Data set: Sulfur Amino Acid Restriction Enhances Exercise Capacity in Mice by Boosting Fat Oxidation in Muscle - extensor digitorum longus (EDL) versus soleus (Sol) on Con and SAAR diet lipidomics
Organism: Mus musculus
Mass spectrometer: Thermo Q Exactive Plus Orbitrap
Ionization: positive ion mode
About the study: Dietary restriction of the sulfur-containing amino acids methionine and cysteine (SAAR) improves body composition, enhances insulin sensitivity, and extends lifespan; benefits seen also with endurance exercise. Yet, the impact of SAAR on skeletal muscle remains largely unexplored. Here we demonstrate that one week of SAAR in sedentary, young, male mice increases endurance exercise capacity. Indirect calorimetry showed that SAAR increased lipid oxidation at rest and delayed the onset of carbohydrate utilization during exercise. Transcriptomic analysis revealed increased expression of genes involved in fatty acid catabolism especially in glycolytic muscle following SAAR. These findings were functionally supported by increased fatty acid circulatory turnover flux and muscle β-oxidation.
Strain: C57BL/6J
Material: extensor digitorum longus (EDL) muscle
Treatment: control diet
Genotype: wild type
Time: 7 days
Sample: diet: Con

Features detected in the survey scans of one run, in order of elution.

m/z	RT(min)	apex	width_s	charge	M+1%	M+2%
570.349	7.08	2.0e5	7	-	-	-
271.205	7.11	1.1e6	83	1	26	-
253.195	7.11	4.5e5	11	-	-	-
365.277	7.11	4.4e5	8	-	-	-
477.336	7.11	3.8e5	54	-	-	-
575.362	7.11	2.5e5	27	-	-	-
497.236	7.11	2.5e5	17	-	-	-
394.178	7.11	2.2e5	13	-	-	-
514.301	7.11	2.0e5	10	-	-	-
271.169	7.13	8.6e5	10	-	-	-
281.174	7.13	7.3e5	14	-	-	-
344.243	7.13	4.5e5	17	-	-	-
363.156	7.13	3.2e5	25	-	-	-
309.148	7.13	2.5e5	6	-	-	-
341.195	7.13	2.3e5	7	-	-	-
465.245	7.13	2.2e5	7	-	-	-
333.242	7.13	2.2e5	8	-	-	-
685.340	7.13	2.1e5	15	-	-	-
377.166	7.13	2.1e5	11	-	-	-
384.347	7.15	3.9e5	11	-	-	-
292.235	7.15	3.5e5	10	-	-	-
613.086	7.15	3.2e5	6	-	-	-
394.295	7.15	3.1e5	15	-	-	-
796.433	7.15	3.0e5	52	-	-	-
496.312	7.15	3.0e5	24	-	-	-
267.122	7.15	2.5e5	6	-	-	-
628.095	7.15	2.0e5	7	-	-	-
475.310	7.15	1.9e5	8	-	-	-
315.135	7.18	1.1e6	10	-	-	-
790.588	7.18	9.1e5	11	1	51	-
396.347	7.18	7.8e5	8	-	-	-
352.248	7.18	5.9e5	13	-	-	-
261.221	7.18	5.7e5	18	-	-	-
342.300	7.18	5.1e5	10	-	-	-
300.203	7.18	4.4e5	13	-	-	-
304.284	7.18	4.2e5	15	-	-	-
381.164	7.18	3.6e5	10	-	-	-
888.599	7.18	3.4e5	14	2	89	-
910.612	7.18	2.9e5	8	2	92	-
932.625	7.18	2.5e5	8	2	92	-
377.215	7.18	2.0e5	14	-	-	-
439.268	7.18	2.0e5	8	-	-	-
598.410	7.18	1.9e5	8	-	-	-
267.174	7.20	1.1e6	11	-	-	-
298.346	7.20	5.9e5	8	-	-	-
302.269	7.20	3.2e5	21	-	-	-
886.464	7.20	2.3e5	7	-	-	-
510.379	7.20	2.1e5	60	-	-	-
285.185	7.22	1.1e6	34	1	18	-
283.169	7.22	9.6e5	11	-	-	-
343.190	7.22	9.2e5	10	-	-	-
279.191	7.22	8.9e5	10	-	-	-
305.211	7.22	6.8e5	75	-	-	-
363.206	7.22	4.7e5	8	-	-	-
844.573	7.22	3.7e5	14	2	84	-
866.586	7.22	3.2e5	10	2	96	-
526.279	7.22	2.4e5	6	-	-	-
530.405	7.22	1.7e5	77	-	-	-
287.164	7.25	1.4e6	10	1	20	-
822.560	7.25	3.5e5	14	2	75	-
410.268	7.25	2.6e5	6	-	-	-
488.235	7.25	2.0e5	13	-	-	-
414.321	7.27	1.2e6	14	1	23	-
484.254	7.27	1.0e6	11	1	26	-
307.227	7.27	9.1e5	41	-	-	-
848.630	7.27	7.3e5	11	1	44	-
365.268	7.27	4.0e5	27	-	-	-
498.379	7.27	3.7e5	77	-	-	-
384.253	7.27	3.0e5	6	-	-	-
341.268	7.27	2.9e5	29	-	-	-
558.421	7.27	2.7e5	10	-	-	-
288.253	7.27	2.5e5	15	-	-	-
411.274	7.27	2.4e5	39	-	-	-
614.426	7.27	2.1e5	41	-	-	-
572.416	7.27	2.0e5	46	-	-	-
313.216	7.29	1.0e6	11	1	24	-
253.180	7.29	9.6e5	11	-	-	-
357.203	7.29	3.1e5	51	-	-	-
800.547	7.29	2.7e5	10	2	95	-
406.280	7.29	2.5e5	41	-	-	-
756.521	7.29	2.2e5	10	-	-	-
452.373	7.29	2.2e5	18	-	-	-
768.476	7.29	2.1e5	7	-	-	-
598.395	7.29	2.1e5	27	-	-	-
344.279	7.29	1.9e5	7	-	-	-
329.208	7.29	1.8e5	13	-	-	-
423.214	7.32	1.3e6	14	1	27	-
516.317	7.32	7.4e5	96	1	25	-
269.165	7.32	5.5e5	8	-	-	-
680.424	7.32	5.2e5	11	-	-	-
600.468	7.32	3.9e5	10	-	-	-
724.450	7.32	3.5e5	14	-	-	-
514.395	7.32	3.1e5	10	-	-	-
512.395	7.32	3.0e5	66	-	-	-
272.295	7.32	3.0e5	21	-	-	-
341.175	7.32	2.8e5	11	-	-	-
812.428	7.32	2.6e5	13	-	-	-
778.533	7.32	2.5e5	13	2	79	-
644.494	7.32	2.2e5	6	-	-	-
549.347	7.32	2.0e5	11	-	-	-
676.426	7.32	2.0e5	14	-	-	-
556.421	7.32	1.9e5	73	-	-	-
293.247	7.34	1.3e6	15	1	22	-
251.164	7.34	1.3e6	18	1	19	-
556.442	7.34	6.6e5	10	-	-	-
363.170	7.34	5.9e5	10	-	-	-
484.363	7.34	4.9e5	68	-	-	-
422.274	7.34	4.8e5	14	-	-	-
440.373	7.34	4.4e5	51	-	-	-
470.369	7.34	4.2e5	11	-	-	-
379.284	7.34	4.2e5	32	-	-	-
472.363	7.34	4.0e5	92	-	-	-
281.190	7.34	3.8e5	11	-	-	-
660.353	7.34	3.6e5	8	1	46	-
446.290	7.34	3.1e5	13	-	-	-
332.243	7.34	3.0e5	25	-	-	-
500.337	7.34	3.0e5	14	-	-	-
325.180	7.34	2.8e5	7	-	-	-
462.269	7.34	2.6e5	15	-	-	-
496.363	7.34	2.2e5	51	-	-	-
369.263	7.34	2.0e5	25	-	-	-
289.216	7.36	1.4e6	72	1	22	-
367.284	7.36	8.9e5	13	1	26	-
361.234	7.36	8.2e5	15	1	22	-
448.269	7.36	7.7e5	14	1	26	-
438.357	7.36	7.5e5	15	1	24	-
381.299	7.36	7.4e5	10	-	-	-
394.331	7.36	7.1e5	10	-	-	-
512.416	7.36	7.0e5	11	-	-	-
431.243	7.36	6.4e5	15	-	-	-
353.268	7.36	6.0e5	31	-	-	-
384.310	7.36	5.0e5	17	-	-	-
468.404	7.36	3.8e5	15	-	-	-
600.411	7.36	2.5e5	65	-	-	-
453.224	7.36	2.5e5	11	-	-	-
452.337	7.36	2.3e5	31	-	-	-
734.507	7.36	2.2e5	8	-	-	-
327.253	7.36	2.1e5	48	-	-	-
722.469	7.36	2.1e5	7	-	-	-
308.230	7.36	1.8e5	15	-	-	-
466.389	7.36	1.8e5	8	-	-	-
380.316	7.36	1.8e5	10	-	-	-
382.295	7.39	1.4e6	13	1	21	-
410.326	7.39	1.2e6	11	1	24	-
339.253	7.39	1.1e6	14	1	20	-
454.389	7.39	9.4e5	13	1	26	-
468.389	7.39	7.2e5	11	1	31	-
408.347	7.39	6.6e5	10	-	-	-
424.342	7.39	6.2e5	13	-	-	-
261.148	7.39	5.9e5	10	-	-	-
412.342	7.39	5.6e5	18	-	-	-
424.363	7.39	5.5e5	10	-	-	-
426.357	7.39	5.3e5	15	-	-	-
486.379	7.39	3.4e5	93	-	-	-
542.405	7.39	3.1e5	75	-	-	-
349.236	7.39	2.9e5	37	-	-	-
369.300	7.39	2.9e5	13	-	-	-
368.243	7.39	2.8e5	25	-	-	-
422.363	7.39	2.6e5	11	-	-	-
704.515	7.39	2.6e5	8	-	-	-
411.310	7.39	2.1e5	45	-	-	-
333.206	7.41	7.6e5	46	-	-	-
400.342	7.41	5.5e5	10	-	-	-
311.258	7.41	5.1e5	18	-	-	-
426.321	7.41	5.1e5	93	-	-	-
377.266	7.41	5.1e5	11	-	-	-
906.672	7.41	5.0e5	11	1	54	-
356.279	7.41	4.8e5	14	-	-	-
380.337	7.41	3.4e5	8	-	-	-
426.342	7.41	3.2e5	13	-	-	-
528.390	7.41	3.2e5	76	-	-	-
336.310	7.41	3.1e5	8	-	-	-
279.195	7.41	3.1e5	28	-	-	-
420.347	7.41	3.0e5	25	-	-	-
363.310	7.41	2.8e5	8	-	-	-
678.442	7.41	2.6e5	11	-	-	-
253.143	7.41	2.4e5	7	-	-	-
393.299	7.41	2.2e5	49	-	-	-
570.436	7.41	1.9e5	79	-	-	-
568.421	7.41	1.7e5	31	-	-	-
446.347	7.41	1.7e5	20	-	-	-
309.206	7.43	6.9e5	48	-	-	-
309.279	7.43	6.0e5	11	-	-	-
291.268	7.43	5.7e5	10	-	-	-
297.082	7.43	5.0e5	8	-	-	-
319.284	7.43	4.9e5	10	-	-	-
428.373	7.43	4.7e5	13	-	-	-
445.223	7.43	4.7e5	10	-	-	-
255.232	7.43	4.7e5	13	-	-	-
275.237	7.43	4.5e5	14	-	-	-
423.241	7.43	4.1e5	11	-	-	-
660.489	7.43	3.6e5	11	-	-	-
526.410	7.43	2.8e5	63	-	-	-
299.061	7.43	2.5e5	7	-	-	-
366.300	7.43	2.4e5	46	-	-	-
357.147	7.43	2.1e5	11	-	-	-
516.389	7.43	2.1e5	52	-	-	-
586.431	7.43	2.1e5	61	-	-	-
423.310	7.43	2.0e5	30	-	-	-
424.305	7.43	1.9e5	11	-	-	-
382.331	7.43	1.8e5	20	-	-	-
287.200	7.46	1.2e6	39	1	19	-
329.174	7.46	6.3e5	13	-	-	-
616.463	7.46	5.0e5	11	1	33	-
382.316	7.46	3.4e5	18	-	-	-
414.357	7.46	3.2e5	23	-	-	-
752.515	7.46	3.2e5	7	-	-	-
496.400	7.46	2.5e5	52	-	-	-
510.415	7.46	2.3e5	65	-	-	-
409.294	7.46	2.3e5	60	-	-	-
598.431	7.46	1.5e5	42	-	-	-
440.337	7.48	1.1e6	11	1	26	-
358.295	7.48	1.0e6	11	-	-	-
307.263	7.48	9.5e5	18	1	22	-
406.331	7.48	5.0e5	11	-	-	-
720.412	7.48	4.4e5	11	1	47	-
392.315	7.48	4.2e5	14	-	-	-
364.284	7.48	3.6e5	10	-	-	-
350.269	7.48	3.5e5	7	-	-	-
322.237	7.48	2.8e5	7	-	-	-
365.289	7.48	2.3e5	17	-	-	-
602.427	7.48	2.1e5	42	-	-	-
393.262	7.48	2.0e5	38	-	-	-
494.296	7.48	1.9e5	8	-	-	-
269.190	7.51	7.9e5	17	1	20	-
323.258	7.51	6.7e5	35	-	-	-
708.489	7.51	4.8e5	10	-	-	-
284.177	7.51	3.9e5	8	-	-	-
403.201	7.51	3.5e5	8	-	-	-
491.374	7.51	1.8e5	7	-	-	-
275.164	7.53	1.4e6	10	1	19	-
327.078	7.53	1.2e6	8	1	17	-
376.232	7.53	1.0e6	14	1	17	-
267.174	7.53	1.0e6	8	1	20	-
338.232	7.53	9.2e5	10	1	23	-
366.263	7.53	8.6e5	8	-	-	-
325.273	7.53	8.4e5	21	1	21	-
313.180	7.53	7.8e5	18	1	27	-
461.289	7.53	7.7e5	11	1	28	-
422.224	7.53	7.7e5	15	-	-	-
572.437	7.53	6.6e5	11	1	24	-
267.232	7.53	5.9e5	14	-	-	-
309.326	7.53	5.1e5	8	-	-	-
309.242	7.53	4.7e5	46	-	-	-
380.279	7.53	4.6e5	8	-	-	-
964.714	7.53	3.3e5	10	1	52	-
349.273	7.53	3.0e5	66	-	-	-
257.153	7.53	2.7e5	29	-	-	-
506.347	7.53	2.4e5	11	-	-	-
560.394	7.53	2.4e5	8	-	-	-
363.250	7.53	2.3e5	24	-	-	-
422.326	7.55	1.2e6	11	1	29	-
301.179	7.55	7.7e5	14	1	20	-
664.463	7.55	7.0e5	10	1	41	-
291.195	7.55	5.4e5	77	-	-	-
307.094	7.55	4.7e5	8	-	-	-
362.269	7.55	4.4e5	10	-	-	-
425.326	7.55	4.3e5	11	-	-	-
335.258	7.55	3.8e5	59	-	-	-
498.415	7.55	3.6e5	101	-	-	-
484.399	7.55	3.3e5	82	-	-	-
259.205	7.55	2.8e5	97	-	-	-
321.263	7.55	2.3e5	8	-	-	-
342.300	7.55	2.3e5	17	-	-	-
407.277	7.55	2.1e5	17	-	-	-
466.352	7.55	1.5e5	30	-	-	-
620.437	7.58	7.7e5	11	1	29	-
436.240	7.58	7.4e5	15	1	26	-
528.411	7.58	7.1e5	13	1	28	-
327.159	7.58	7.0e5	10	-	-	-
471.214	7.58	6.5e5	13	1	28	-
288.253	7.58	5.0e5	13	-	-	-
446.326	7.58	4.5e5	8	-	-	-
448.240	7.58	2.5e5	13	-	-	-
450.255	7.58	2.4e5	14	-	-	-
524.431	7.58	2.4e5	30	-	-	-
344.185	7.58	2.2e5	8	-	-	-
295.310	7.58	2.1e5	7	-	-	-
347.257	7.58	1.8e5	41	-	-	-
360.274	7.58	1.7e5	13	-	-	-
263.200	7.60	4.9e5	120	-	-	-
348.238	7.60	4.4e5	8	-	-	-
325.179	7.60	2.5e5	13	-	-	-
286.188	7.60	2.4e5	18	-	-	-
338.240	7.60	2.2e5	10	-	-	-
423.227	7.60	2.1e5	11	-	-	-
300.289	7.60	1.8e5	7	-	-	-
738.391	7.60	1.8e5	11	-	-	-
282.279	7.62	3.7e5	17	-	-	-
418.316	7.62	1.5e5	7	-	-	-
484.384	7.65	9.8e5	11	1	19	-
576.411	7.65	7.8e5	10	1	32	-
303.195	7.65	4.4e5	94	-	-	-
854.583	7.65	3.9e5	10	-	-	-
410.362	7.65	3.3e5	21	-	-	-
251.237	7.65	3.0e5	11	-	-	-
349.181	7.65	2.1e5	10	-	-	-
427.269	7.65	2.0e5	25	-	-	-
397.294	7.65	2.0e5	42	-	-	-
436.378	7.65	1.9e5	10	-	-	-
718.531	7.65	1.9e5	8	-	-	-
303.159	7.65	1.9e5	6	-	-	-
362.253	7.65	1.6e5	7	-	-	-
327.195	7.65	1.5e5	11	-	-	-
404.300	7.65	1.5e5	6	-	-	-
298.346	7.67	1.4e6	11	1	22	-
269.211	7.67	1.0e6	14	1	17	-
268.263	7.67	4.0e5	10	-	-	-
424.378	7.67	3.9e5	17	1	34	-
402.227	7.67	1.9e5	7	-	-	-
388.211	7.69	1.2e6	8	1	24	-
498.400	7.69	1.1e6	13	1	27	-
440.358	7.69	9.6e5	22	1	22	-
416.243	7.69	7.7e5	8	-	-	-
810.557	7.69	6.1e5	10	1	47	-
343.154	7.69	4.8e5	8	-	-	-
707.282	7.69	3.4e5	6	-	-	-
674.504	7.69	3.1e5	11	-	-	-
430.258	7.69	2.8e5	10	-	-	-
381.109	7.69	2.4e5	6	-	-	-
393.308	7.69	2.3e5	8	-	-	-
311.201	7.69	2.0e5	14	-	-	-
468.309	7.69	1.9e5	6	-	-	-
540.426	7.69	1.8e5	88	-	-	-
388.305	7.69	1.6e5	15	-	-	-
346.259	7.69	1.6e5	11	-	-	-
532.384	7.72	6.2e5	11	1	31	-
386.326	7.72	3.7e5	25	-	-	-
319.263	7.72	3.4e5	24	-	-	-
766.531	7.74	9.4e5	10	1	41	-
360.238	7.74	3.9e5	11	-	-	-
257.190	7.74	3.7e5	20	-	-	-
360.216	7.76	5.9e5	10	-	-	-
302.219	7.76	5.6e5	18	-	-	-
336.253	7.76	3.5e5	11	-	-	-
270.315	7.76	3.2e5	10	-	-	-
302.269	7.76	2.1e5	14	-	-	-
296.258	7.76	2.1e5	18	-	-	-
367.320	7.76	1.9e5	13	-	-	-
544.421	7.76	1.7e5	73	-	-	-
722.504	7.79	1.4e6	11	1	44	-
546.285	7.79	8.9e5	14	1	36	-
531.271	7.79	7.5e5	10	1	32	-
352.248	7.79	7.4e5	11	1	21	-
396.331	7.79	6.2e5	11	-	-	-
488.358	7.79	6.0e5	13	1	24	-
369.203	7.79	5.7e5	10	-	-	-
630.478	7.79	4.0e5	10	-	-	-
343.190	7.79	3.5e5	8	-	-	-
551.240	7.79	3.4e5	11	-	-	-
500.394	7.79	2.7e5	77	-	-	-
514.410	7.79	2.7e5	96	-	-	-
250.188	7.79	2.5e5	8	-	-	-
430.352	7.79	2.1e5	37	-	-	-
405.298	7.79	1.9e5	18	-	-	-
327.289	7.79	1.8e5	14	-	-	-
379.305	7.79	1.6e5	7	-	-	-
437.362	7.79	1.5e5	10	-	-	-
651.365	7.81	8.5e5	6	1	37	-
341.208	7.81	7.1e5	17	1	23	-
629.383	7.81	7.1e5	7	1	53	-
414.300	7.81	7.0e5	8	1	27	-
384.347	7.81	5.5e5	13	1	23	-
361.271	7.81	5.3e5	10	-	-	-
402.357	7.81	5.1e5	10	-	-	-
586.452	7.81	4.9e5	11	-	-	-
341.352	7.81	4.7e5	10	-	-	-
440.409	7.81	4.3e5	11	1	28	-
376.232	7.81	4.0e5	8	-	-	-
359.159	7.81	3.9e5	8	-	-	-
363.206	7.81	3.6e5	7	-	-	-
341.304	7.81	3.5e5	11	-	-	-
407.315	7.81	3.1e5	15	-	-	-
360.253	7.81	2.9e5	7	-	-	-
383.315	7.81	2.8e5	15	-	-	-
458.383	7.81	2.4e5	45	-	-	-
296.222	7.81	1.9e5	7	-	-	-
375.253	7.81	1.9e5	11	-	-	-
325.213	7.81	1.7e5	10	-	-	-
353.151	7.81	1.6e5	6	-	-	-
466.389	7.81	1.6e5	13	-	-	-
494.420	7.81	1.6e5	35	-	-	-
435.308	7.81	1.6e5	14	-	-	-
616.442	7.81	1.5e5	34	-	-	-
708.455	7.81	1.5e5	7	-	-	-
406.243	7.81	1.5e5	10	-	-	-
412.378	7.83	1.2e6	11	1	29	-
426.393	7.83	1.1e6	11	1	29	-
438.394	7.83	7.0e5	10	1	31	-
497.317	7.83	5.7e5	17	1	31	38
372.347	7.83	3.3e5	16	-	-	-
418.331	7.83	2.8e5	34	-	-	-
359.258	7.83	2.6e5	15	-	-	-
354.336	7.83	2.6e5	16	-	-	-
309.160	7.83	2.4e5	8	-	-	-
303.268	7.83	2.2e5	10	-	-	-
416.315	7.83	1.8e5	10	-	-	-
251.154	7.83	1.8e5	6	-	-	-
584.452	7.83	1.6e5	63	-	-	-
313.216	7.86	1.4e6	11	1	19	-
